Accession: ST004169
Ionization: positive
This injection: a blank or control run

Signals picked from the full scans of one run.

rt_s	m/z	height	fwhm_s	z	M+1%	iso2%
907	118.0820	2.8e4	59	-	-	-
907	149.0596	1.2e4	95	-	-	-
907	286.2374	1.1e4	31	-	-	-
907	117.0697	8.8e3	14	-	-	-
909	208.9342	2.9e4	117	-	-	-
909	185.0919	1.6e4	23	-	-	-
909	183.9924	1.4e4	81	-	-	-
909	250.9875	1.3e4	20	-	-	-
909	239.1274	1.3e4	129	-	-	-
909	191.1640	1.2e4	123	-	-	-
909	142.0974	1.2e4	49	-	-	-
909	183.1379	1.2e4	39	-	-	-
909	179.1178	1.2e4	22	-	-	-
909	304.1750	1.2e4	27	-	-	-
909	269.2106	1.1e4	29	-	-	-
909	232.9116	1.1e4	10	-	-	-
909	98.0605	9.2e3	15	-	-	-
912	160.1331	2.0e4	139	-	-	-
912	113.0599	1.5e4	237	-	-	-
912	137.0590	1.2e4	35	-	-	-
912	195.0876	1.0e4	16	-	-	-
912	107.0607	8.7e3	20	-	-	-
914	137.0458	1.1e4	34	-	-	-
914	141.1385	1.1e4	16	-	-	-
916	100.0761	8.7e4	53	-	-	-
916	118.0906	2.6e4	20	-	-	-
916	212.1049	1.8e4	18	-	-	-
916	256.2741	1.2e4	29	-	-	-
916	99.0808	1.1e4	22	-	-	-
918	124.0413	3.5e4	37	-	-	-
918	142.9480	1.9e4	132	-	-	-
918	300.1800	1.2e4	14	-	-	-
918	122.0989	9.9e3	24	-	-	-
920	174.1488	1.5e4	43	-	-	-
920	210.1698	1.3e4	170	-	-	-
921	149.1172	1.4e4	81	-	-	-
921	251.1539	1.3e4	97	-	-	-
921	135.0804	9.9e3	35	-	-	-
921	209.1171	9.8e3	24	-	-	-
924	212.0326	1.9e4	251	-	-	-
924	98.0434	1.7e4	32	-	-	-
924	226.1798	1.5e4	16	-	-	-
924	90.1048	1.2e4	120	-	-	-
928	198.7106	4.4e4	65	-	-	-
928	256.1540	1.5e4	57	-	-	-
928	85.0765	1.3e4	52	-	-	-
928	181.0970	1.2e4	81	-	-	-
928	232.9113	1.1e4	30	-	-	-
928	177.0545	9.7e3	16	-	-	-
930	203.9555	1.9e4	244	-	-	-
930	161.9987	1.6e4	139	-	-	-
930	188.9478	1.5e4	242	-	-	-
930	235.0801	1.5e4	27	-	-	-
930	222.9498	1.4e4	81	-	-	-
930	327.0074	1.3e4	20	-	-	-
930	119.0605	1.3e4	44	-	-	-
930	126.1277	1.1e4	20	-	-	-
930	134.0601	9.4e3	12	-	-	-
932	212.1049	1.9e4	14	-	-	-
932	117.0698	1.2e4	16	-	-	-
934	118.0908	2.6e4	24	-	-	-
934	146.0599	1.4e4	87	-	-	-
934	97.0652	1.4e4	201	-	-	-
934	419.3146	1.2e4	12	-	-	-
934	212.0240	1.0e4	22	-	-	-
936	230.9161	2.7e4	77	-	-	-
936	98.0605	1.5e4	32	-	-	-
936	203.9755	1.4e4	18	-	-	-
936	304.2477	1.3e4	71	-	-	-
936	196.0126	1.2e4	34	-	-	-
936	238.1799	1.2e4	10	-	-	-
938	164.9299	2.2e4	89	-	-	-
938	199.0963	1.2e4	51	-	-	-
940	234.9174	6.5e4	24	-	-	-
940	221.1259	2.0e4	170	-	-	-
940	195.1014	1.4e4	8	-	-	-
940	151.1117	1.4e4	238	-	-	-
940	127.0752	1.3e4	22	-	-	-
940	190.1436	9.1e3	20	-	-	-
942	274.9097	4.8e4	20	-	-	-
942	292.9076	2.4e4	26	-	-	-
942	318.8996	1.9e4	16	-	-	-
942	340.8813	1.6e4	14	-	-	-
942	250.8912	1.5e4	42	-	-	-
942	221.0740	1.4e4	75	-	-	-
942	270.9084	1.3e4	12	-	-	-
942	96.0812	1.2e4	12	-	-	-
944	184.9198	2.0e4	65	-	-	-
944	140.9714	1.8e4	247	-	-	-
944	133.0971	1.6e4	270	-	-	-
944	272.1488	1.4e4	116	-	-	-
944	172.1695	8.9e3	36	-	-	-
946	111.0556	8.6e4	569	-	-	-
946	186.9439	4.9e4	118	-	-	-
946	202.9215	3.1e4	73	-	-	-
946	313.1751	2.1e4	244	-	-	-
946	268.8928	1.9e4	32	-	-	-
946	212.1051	1.7e4	12	-	-	-
946	147.9979	1.6e4	22	-	-	-
946	126.0775	1.5e4	79	-	-	-
946	274.9358	1.5e4	32	-	-	-
946	274.2008	1.4e4	50	-	-	-
946	173.1648	1.3e4	69	-	-	-
946	215.0941	1.3e4	41	-	-	-
946	380.8993	1.2e4	14	-	-	-
948	139.0752	4.1e4	57	-	-	-
948	226.9362	3.4e4	32	-	-	-
948	106.9719	2.8e4	34	-	-	-
948	78.9562	2.0e4	120	-	-	-
948	296.9177	1.8e4	38	-	-	-
948	181.9934	1.4e4	150	-	-	-
948	235.0801	1.3e4	18	-	-	-
948	269.2107	1.1e4	12	-	-	-
948	162.1124	9.7e3	14	-	-	-
950	100.0761	9.5e4	357	-	-	-
950	149.0596	1.5e4	30	-	-	-
950	101.1158	1.3e4	16	-	-	-
950	212.1277	1.3e4	54	-	-	-
950	260.1853	1.2e4	28	-	-	-
952	118.1228	7.9e4	354	-	-	-
952	124.0413	3.6e4	32	-	-	-
952	239.0886	3.5e4	112	-	-	-
952	208.9385	2.3e4	32	-	-	-
952	120.0809	1.7e4	512	-	-	-
952	272.1851	1.6e4	49	-	-	-
952	179.1178	1.1e4	18	-	-	-
954	256.0585	2.1e4	150	-	-	-
954	421.1729	1.1e4	24	-	-	-
954	196.0167	9.5e3	14	-	-	-
956	405.1988	2.8e4	273	-	-	-
956	195.1128	1.6e4	305	-	-	-
956	119.0856	1.5e4	50	-	-	-
956	129.0911	1.4e4	16	-	-	-
956	365.2063	1.2e4	51	-	-	-
956	296.9257	9.9e3	14	-	-	-
958	419.3146	1.4e4	20	-	-	-
958	112.0621	1.4e4	131	-	-	-
958	224.1278	1.2e4	12	-	-	-
958	168.1130	1.1e4	44	-	-	-
958	157.0859	1.0e4	40	-	-	-
958	122.0989	1.0e4	14	-	-	-
958	344.2270	8.6e3	34	-	-	-
958	272.2214	8.2e3	18	-	-	-
960	118.0906	3.0e4	31	-	-	-
960	212.1052	2.1e4	28	-	-	-
960	127.0751	1.9e4	29	-	-	-
960	165.0909	1.7e4	382	-	-	-
960	132.0807	1.6e4	58	-	-	-
962	115.1232	4.3e4	254	-	-	-
962	140.0817	2.1e4	112	-	-	-
962	395.4100	1.9e4	108	-	-	-
962	95.0859	1.7e4	178	-	-	-
962	210.9298	1.4e4	42	-	-	-
962	300.2011	1.4e4	96	-	-	-
962	203.0813	1.2e4	34	-	-	-
962	111.0444	1.2e4	39	-	-	-
962	176.1393	1.0e4	12	-	-	-
962	203.2229	1.0e4	14	-	-	-
964	227.1387	1.2e4	30	-	-	-
966	266.2320	1.1e4	10	-	-	-
966	159.1572	9.6e3	22	-	-	-
968	251.1539	1.2e4	12	-	-	-
968	166.1225	1.1e4	10	-	-	-
970	135.0764	9.2e4	208	-	-	-
970	102.0553	3.4e4	795	-	-	-
970	149.0840	1.8e4	75	-	-	-
970	182.1175	1.3e4	112	-	-	-
970	267.1586	1.2e4	17	-	-	-
970	174.1487	1.2e4	34	-	-	-
970	286.2370	1.1e4	30	-	-	-
970	249.9607	9.3e3	16	-	-	-
970	285.1801	8.6e3	16	-	-	-
972	139.1229	4.4e4	368	-	-	-
972	255.2062	3.3e4	461	-	-	-
972	91.0547	2.4e4	314	-	-	-
972	290.2685	1.5e4	33	-	-	-
972	89.1159	1.2e4	16	-	-	-
974	120.9724	3.7e4	282	-	-	-
974	138.0297	2.0e4	30	-	-	-
974	193.1222	1.4e4	130	-	-	-
974	163.0751	1.2e4	30	-	-	-
976	146.1651	7.3e4	254	-	-	-
976	98.0717	1.5e4	100	-	-	-
976	256.2742	1.3e4	77	-	-	-
976	208.1542	1.2e4	81	-	-	-
978	118.0820	2.8e4	37	-	-	-
978	136.9498	1.6e4	169	-	-	-
978	226.1433	9.1e3	10	-	-	-
980	190.1436	1.2e4	21	-	-	-
980	241.1796	8.8e3	21	-	-	-
982	212.1276	1.4e4	18	-	-	-
982	142.0975	1.4e4	29	-	-	-
984	206.1022	1.1e4	33	-	-	-
984	195.0877	1.0e4	47	-	-	-
986	148.0869	1.5e4	70	-	-	-
986	151.0324	1.4e4	92	-	-	-
986	101.1158	1.3e4	45	-	-	-
986	159.1572	1.2e4	66	-	-	-
986	272.2216	1.2e4	22	-	-	-
986	98.0604	9.3e3	37	-	-	-
